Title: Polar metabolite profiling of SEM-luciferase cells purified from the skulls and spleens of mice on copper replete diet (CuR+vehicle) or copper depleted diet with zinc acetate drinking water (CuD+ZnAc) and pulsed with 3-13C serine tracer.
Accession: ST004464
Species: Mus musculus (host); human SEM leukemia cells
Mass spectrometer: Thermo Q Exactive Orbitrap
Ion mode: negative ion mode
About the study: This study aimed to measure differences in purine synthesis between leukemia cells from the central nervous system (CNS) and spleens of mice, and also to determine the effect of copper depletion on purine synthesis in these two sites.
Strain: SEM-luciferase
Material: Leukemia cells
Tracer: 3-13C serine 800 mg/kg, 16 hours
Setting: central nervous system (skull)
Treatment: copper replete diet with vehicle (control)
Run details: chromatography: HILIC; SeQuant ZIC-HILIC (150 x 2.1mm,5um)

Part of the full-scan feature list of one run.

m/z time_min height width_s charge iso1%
173.083 2.24 3.6e5 14 - -
261.135 2.24 3.5e5 6 - -
111.020 2.24 3.3e5 18 - -
422.960 2.24 3.2e5 8 - -
185.028 2.24 3.1e5 5 - -
856.613 2.24 3.0e5 21 - -
227.093 2.24 2.4e5 17 - -
149.036 2.24 2.3e5 9 - -
126.996 2.26 3.9e6 10 1 9
192.013 2.26 3.7e6 11 - -
279.993 2.26 1.4e6 10 - -
202.109 2.26 1.1e6 10 - -
153.023 2.26 1.1e6 10 - -
623.983 2.26 6.4e5 7 - -
125.988 2.26 4.8e5 9 - -
429.024 2.26 3.7e5 14 - -
625.981 2.26 3.3e5 6 - -
137.061 2.26 3.1e5 11 - -
425.964 2.26 2.9e5 7 - -
744.558 2.26 2.7e5 7 - -
197.013 2.28 3.0e6 10 - -
277.030 2.28 3.0e6 9 1 17
236.003 2.28 2.9e6 10 1 11
503.983 2.28 2.8e6 11 1 18
199.010 2.28 9.5e5 9 - -
423.968 2.28 7.3e5 10 - -
312.997 2.28 4.7e5 15 - -
149.993 2.28 3.4e5 13 - -
281.162 2.28 2.9e5 7 - -
123.902 2.29 4.3e5 21 - -
197.083 2.29 4.0e5 16 - -
152.036 2.29 3.1e5 28 - -
135.030 2.31 1.3e6 61 - -
168.013 2.31 8.4e5 24 - -
176.036 2.31 4.6e5 10 - -
389.987 2.31 2.9e5 10 - -
536.990 2.31 2.3e5 9 - -
192.067 2.33 7.7e5 14 - -
178.999 2.33 6.8e5 11 - -
185.083 2.33 6.3e5 23 - -
194.083 2.33 3.6e5 14 - -
505.978 2.33 2.9e5 8 - -
241.120 2.35 1.6e6 16 - -
172.099 2.35 6.9e5 23 - -
465.110 2.35 5.0e5 14 - -
135.046 2.37 4.2e5 18 - -
227.166 2.37 3.2e5 7 - -
178.986 2.39 1.3e6 11 - -
137.025 2.39 1.3e6 13 - -
185.987 2.39 3.5e5 21 - -
209.991 2.39 3.3e5 9 - -
155.072 2.39 3.1e5 36 - -
166.994 2.39 2.6e5 16 - -
616.475 2.39 2.2e5 7 - -
220.066 2.41 1.2e6 13 - -
750.551 2.41 1.2e6 76 - -
130.018 2.41 4.8e5 26 - -
222.971 2.41 4.6e5 25 - -
743.547 2.41 4.0e5 64 - -
107.992 2.43 2.5e6 18 - -
131.072 2.43 1.0e6 18 - -
159.103 2.43 9.5e5 18 - -
381.982 2.43 6.8e5 11 - -
151.998 2.43 6.5e5 32 - -
149.993 2.43 5.1e5 20 - -
187.062 2.43 4.1e5 28 - -
830.595 2.43 2.7e5 16 - -
393.983 2.43 2.6e5 7 - -
893.581 2.43 2.5e5 7 - -
179.001 2.45 1.6e6 30 - -
181.992 2.45 1.4e6 46 - -
151.040 2.45 9.4e5 20 - -
143.072 2.45 8.0e5 20 - -
165.056 2.45 5.7e5 16 - -
211.098 2.45 4.6e5 49 - -
71.890 2.45 3.6e5 21 - -
574.133 2.45 3.5e5 15 - -
299.150 2.45 3.2e5 9 - -
105.976 2.45 3.1e5 18 - -
132.987 2.45 2.7e5 8 - -
322.620 2.45 2.7e5 13 - -
178.977 2.45 2.6e5 8 - -
120.009 2.47 2.0e6 45 - -
179.000 2.47 1.2e6 33 - -
407.003 2.47 9.7e5 20 - -
423.028 2.47 6.6e5 10 - -
210.024 2.47 5.4e5 11 - -
348.039 2.47 3.2e5 7 - -
279.161 2.47 2.8e5 7 - -
126.905 2.47 2.6e5 8 - -
194.005 2.47 2.6e5 7 - -
342.169 2.47 2.5e5 7 - -
172.992 2.47 2.4e5 8 - -
126.012 2.49 3.0e6 11 1 12
188.093 2.49 1.8e6 17 - -
101.061 2.49 1.4e6 18 - -
122.995 2.49 6.3e5 23 - -
149.000 2.49 5.8e5 11 - -
316.012 2.49 3.3e5 17 - -
165.067 2.49 3.3e5 5 - -
227.166 2.49 3.2e5 8 - -
804.582 2.49 3.1e5 20 - -
222.015 2.49 2.9e5 15 - -
228.023 2.49 2.7e5 13 - -
768.554 2.49 2.5e5 7 - -
107.992 2.51 3.2e6 5 - -
415.009 2.51 5.9e5 29 - -
178.928 2.51 5.4e5 32 - -
378.983 2.51 4.6e5 9 - -
101.036 2.51 3.4e5 106 - -
393.024 2.51 2.9e5 8 - -
283.193 2.51 2.8e5 8 - -
93.035 2.51 2.5e5 7 - -
115.040 2.52 2.7e6 15 - -
261.938 2.52 2.7e6 11 - -
178.052 2.52 8.2e5 16 - -
137.036 2.52 5.7e5 44 - -
310.004 2.52 4.6e5 14 - -
166.985 2.54 2.1e6 44 - -
468.955 2.54 1.0e6 26 - -
179.977 2.54 5.7e5 32 - -
196.007 2.54 5.0e5 16 - -
136.041 2.54 4.0e5 28 - -
91.022 2.56 1.2e6 11 - -
449.971 2.56 1.1e6 32 - -
224.987 2.56 6.2e5 32 - -
113.025 2.56 5.1e5 14 - -
249.150 2.56 3.7e5 20 - -
241.182 2.56 3.3e5 7 - -
186.114 2.58 6.9e5 24 - -
284.957 2.58 3.2e5 16 - -
124.002 2.58 2.5e5 7 - -
135.003 2.60 6.9e5 40 - -
149.028 2.60 5.9e5 16 - -
384.964 2.60 5.1e5 14 - -
114.056 2.60 3.4e5 36 - -
228.932 2.60 2.8e5 6 - -
108.022 2.60 2.7e5 21 - -
133.995 2.62 4.6e5 24 - -
397.949 2.64 3.0e6 22 1 23
158.083 2.64 6.8e5 13 - -
236.094 2.64 3.8e5 10 - -
199.961 2.64 3.7e5 15 - -
533.993 2.64 3.2e5 5 - -
221.003 2.64 3.2e5 22 - -
161.010 2.64 2.7e5 29 - -
150.990 2.66 3.2e6 44 - -
288.110 2.66 5.9e5 18 - -
150.998 2.66 4.6e5 25 - -
181.000 2.66 4.4e5 18 - -
116.014 2.66 3.9e5 16 - -
142.051 2.66 3.6e5 17 - -
83.014 2.68 3.1e6 9 - -
179.003 2.68 7.3e5 18 - -
244.947 2.68 6.1e5 20 - -
179.989 2.70 1.3e6 36 - -
442.934 2.72 1.3e6 23 - -
177.997 2.72 7.0e5 17 - -
174.998 2.72 5.2e5 25 - -
115.004 2.72 5.1e5 5 - -
88.004 2.72 3.6e5 32 - -
647.250 2.72 3.0e5 6 - -
117.056 2.74 2.3e6 21 - -
178.985 2.74 1.7e6 21 - -
176.039 2.74 1.2e6 16 - -
121.983 2.74 9.0e5 44 - -
163.986 2.74 5.3e5 29 - -
173.018 2.74 4.7e5 36 - -
165.993 2.75 3.5e6 44 - -
106.041 2.75 3.1e6 5 - -
195.004 2.75 2.9e6 44 - -
111.986 2.75 1.6e6 8 - -
138.002 2.75 1.5e6 6 - -
202.109 2.75 1.3e6 18 - -
96.999 2.75 1.2e6 50 - -
414.921 2.75 1.2e6 20 - -
392.987 2.75 9.9e5 18 - -
200.003 2.75 8.2e5 20 - -
162.993 2.75 7.5e5 32 - -
133.017 2.75 6.6e5 41 - -
480.892 2.75 5.0e5 11 - -
462.902 2.75 4.9e5 9 - -
109.017 2.75 4.1e5 18 - -
151.964 2.77 3.4e6 24 1 11
260.924 2.77 3.3e6 18 - -
178.986 2.77 1.9e6 15 - -
216.934 2.77 1.2e6 14 - -
165.997 2.77 1.0e6 17 - -
413.943 2.77 7.4e5 14 - -
145.087 2.77 5.3e5 9 - -
219.969 2.77 5.1e5 21 - -
229.955 2.81 3.2e6 30 - -
287.998 2.81 1.6e6 14 - -
183.067 2.81 8.3e5 8 - -
241.120 2.81 7.4e5 10 - -
262.920 2.81 7.0e5 8 - -
137.998 2.81 6.9e5 39 - -
521.993 2.81 4.7e5 11 - -
404.931 2.83 9.0e5 10 - -
121.041 2.83 8.0e5 10 - -
488.913 2.83 7.9e5 10 - -
118.030 2.83 4.8e5 33 - -
144.959 2.85 4.0e6 23 - -
448.921 2.85 3.7e6 13 1 24
127.976 2.85 9.8e5 9 - -
106.736 2.85 8.9e5 11 - -
143.963 2.85 7.2e5 9 - -
322.990 2.85 7.1e5 7 - -
81.988 2.85 6.7e5 15 - -
202.952 2.85 6.6e5 10 - -
183.954 2.85 5.4e5 8 - -
92.014 2.87 4.4e6 22 - -
150.986 2.87 4.1e6 19 - -
261.959 2.87 4.0e6 15 - -
430.929 2.87 3.0e6 23 - -
168.967 2.87 2.0e6 22 - -
187.949 2.87 2.0e6 18 - -
116.964 2.87 1.8e6 19 - -
172.954 2.87 1.5e6 18 - -
127.964 2.87 9.9e5 14 - -
136.990 2.87 6.1e5 13 - -
95.014 2.89 4.0e6 24 - -
854.889 2.89 2.9e6 9 1 62
199.949 2.89 2.1e6 18 - -
155.963 2.89 2.0e6 21 - -
143.959 2.89 1.8e6 21 - -
109.987 2.89 1.5e6 11 - -
87.045 2.89 1.4e6 10 - -
290.980 2.91 1.2e6 13 - -
84.992 2.91 9.7e5 10 - -
108.976 2.93 4.4e6 24 - -
844.898 2.93 3.0e6 8 - -
143.967 2.93 2.7e6 25 - -
302.968 2.93 2.3e6 16 - -
185.961 2.93 2.0e6 28 - -
213.964 2.93 1.3e6 10 - -
293.953 2.93 1.1e6 13 - -
107.014 2.93 1.1e6 11 - -
100.953 2.93 8.7e5 13 - -
141.956 2.95 4.4e6 21 - -
138.969 2.95 4.0e6 34 - -
128.964 2.95 3.7e6 18 - -
412.957 2.95 2.8e6 16 - -
108.995 2.95 1.6e6 15 - -
171.962 2.95 1.5e6 19 - -
137.979 2.95 1.4e6 18 - -
134.007 2.96 3.1e6 6 - -
576.770 2.96 2.3e6 11 - -
226.010 2.96 2.3e6 5 - -
190.970 2.96 2.3e6 11 - -
97.983 2.96 1.1e6 17 - -
618.958 2.98 3.3e6 16 - -
178.987 2.98 1.5e6 15 - -
372.959 2.98 1.3e6 9 - -
84.976 3.00 3.6e6 52 - -
80.981 3.00 2.0e6 13 - -
79.019 3.00 1.8e6 19 - -
153.991 3.00 1.3e6 6 - -
98.991 3.02 3.5e6 49 - -
306.968 3.02 2.9e6 10 - -
170.980 3.02 2.5e6 29 - -
137.008 3.02 2.4e6 22 - -
170.992 3.02 2.2e6 8 - -
154.994 3.04 2.3e6 9 - -
577.272 3.04 2.0e6 13 - -
261.991 3.04 1.9e6 9 - -
426.923 3.06 2.7e6 16 - -
91.717 3.06 2.2e6 11 - -
199.991 3.08 2.3e6 14 - -
111.986 3.10 3.7e6 31 - -
139.982 3.12 2.9e6 33 - -
217.982 3.16 2.7e6 10 - -
153.989 3.16 2.5e6 17 - -
201.997 3.16 2.3e6 10 - -
105.022 3.16 2.3e6 39 - -
286.973 3.17 2.6e6 10 - -
192.979 3.17 2.5e6 17 - -
226.010 3.19 3.5e6 40 - -
154.004 3.21 3.3e6 11 - -
618.958 3.21 3.1e6 15 - -
257.934 3.21 2.1e6 9 - -
395.179 3.23 3.3e6 16 - -
394.925 3.23 3.0e6 10 - -
198.015 3.23 2.6e6 11 - -
111.991 3.23 2.5e6 26 - -
95.014 3.23 2.4e6 5 - -
176.984 3.25 3.2e6 62 - -
136.994 3.25 1.8e6 13 - -
589.778 3.27 4.6e6 28 - -
124.987 3.27 4.5e6 54 - -
199.991 3.27 2.4e6 18 - -
156.996 3.29 2.1e6 16 - -
200.014 3.31 3.6e6 38 - -
170.992 3.31 2.6e6 18 - -
128.036 3.31 1.9e6 9 - -
259.964 3.33 3.3e6 32 - -
109.983 3.37 3.3e6 42 - -
83.991 3.37 1.7e6 11 - -
184.023 3.38 3.7e6 100 - -
241.975 3.38 3.7e6 22 - -
95.014 3.40 2.2e6 7 - -
214.996 3.42 3.5e6 34 - -
261.990 3.42 3.0e6 5 - -
111.991 3.42 2.0e6 9 - -
111.987 3.44 2.7e6 9 - -
262.989 3.46 3.3e6 36 - -
174.015 3.46 2.9e6 26 - -
222.983 3.48 2.9e6 14 - -
156.001 3.50 3.7e6 29 - -
198.986 3.50 2.9e6 31 - -
201.997 3.54 3.0e6 24 - -
205.975 3.56 4.2e6 75 - -
247.978 3.56 2.6e6 39 - -
178.988 3.58 3.6e6 8 - -
394.758 3.58 3.5e6 45 - -
140.991 3.59 4.3e6 18 - -
257.956 3.59 4.1e6 14 - -
395.179 3.59 4.0e6 17 - -
325.185 3.59 3.8e6 22 - -
88.108 3.59 2.0e6 10 - -
220.974 3.61 4.0e6 80 - -
214.996 3.65 3.2e6 13 - -
302.016 3.65 2.3e6 7 - -
126.986 3.67 4.3e6 30 - -
232.986 3.67 3.7e6 19 - -
189.980 3.67 3.7e6 18 - -
262.984 3.67 3.5e6 18 - -
219.983 3.67 3.1e6 45 - -
138.969 3.69 2.7e6 16 - -
233.978 3.71 4.2e6 33 - -
105.022 3.71 2.3e6 13 - -
78.906 3.75 2.0e6 103 - -
192.979 3.77 3.3e6 30 - -
235.978 3.79 4.2e6 62 - -
139.023 3.79 3.4e6 80 - -
154.994 3.81 3.0e6 11 - -
258.008 3.82 3.4e6 5 - -
91.717 3.82 3.1e6 19 - -
154.004 3.84 3.9e6 31 - -
246.971 3.84 2.1e6 6 - -
618.958 3.86 3.0e6 17 - -
94.996 3.90 3.6e6 62 - -
168.046 3.90 3.5e6 78 - -
263.973 3.92 3.3e6 42 - -
178.988 3.92 3.3e6 6 - -
88.107 3.94 3.3e6 71 - -
247.978 3.94 3.2e6 41 - -
201.997 3.94 2.2e6 9 - -
84.976 3.98 3.0e6 19 - -
174.015 4.00 3.1e6 31 - -
219.983 4.00 2.9e6 15 - -
152.985 4.02 2.8e6 14 - -
230.995 4.03 2.6e6 24 - -
212.018 4.05 3.9e6 69 - -
92.998 4.07 3.5e6 49 - -
218.991 4.09 3.8e6 97 - -
170.992 4.09 2.6e6 8 - -
154.004 4.13 4.0e6 10 - -
241.975 4.13 3.9e6 10 - -
105.022 4.13 1.8e6 9 - -
202.987 4.15 4.4e6 91 - -
91.717 4.15 3.2e6 52 - -
427.941 4.15 3.2e6 14 - -
189.980 4.15 2.8e6 22 - -
261.991 4.17 3.9e6 10 - -
258.012 4.17 3.3e6 9 - -
135.030 4.17 2.1e6 11 - -
275.013 4.17 1.8e6 6 - -
395.178 4.19 4.6e6 40 - -
138.992 4.19 3.9e6 6 - -
173.007 4.19 3.6e6 33 - -
88.105 4.21 3.8e6 76 - -
128.036 4.23 3.1e6 45 - -
84.975 4.24 3.9e6 11 - -
197.983 4.24 3.9e6 7 - -
140.991 4.24 2.5e6 5 - -
205.982 4.28 3.1e6 8 - -
123.987 4.30 4.1e6 45 - -
98.991 4.34 2.6e6 34 - -
88.108 4.36 2.5e6 34 - -
178.987 4.36 2.4e6 27 - -
91.717 4.38 3.0e6 25 - -
226.010 4.38 2.9e6 17 - -
395.009 4.40 4.5e6 14 - -
394.761 4.42 3.4e6 16 - -
189.980 4.42 2.9e6 22 - -
156.001 4.44 3.7e6 36 - -
192.979 4.44 3.2e6 9 - -
219.983 4.44 3.1e6 23 - -
214.996 4.44 3.0e6 23 - -
198.986 4.44 2.2e6 14 - -
201.997 4.44 1.9e6 26 - -
154.997 4.45 4.5e6 10 - -
168.046 4.45 3.9e6 11 - -
262.989 4.45 2.8e6 23 - -
232.986 4.47 4.3e6 13 - -
220.974 4.47 3.8e6 7 - -
92.998 4.47 2.0e6 24 - -
246.986 4.49 4.5e6 58 - -
257.956 4.49 4.3e6 5 - -
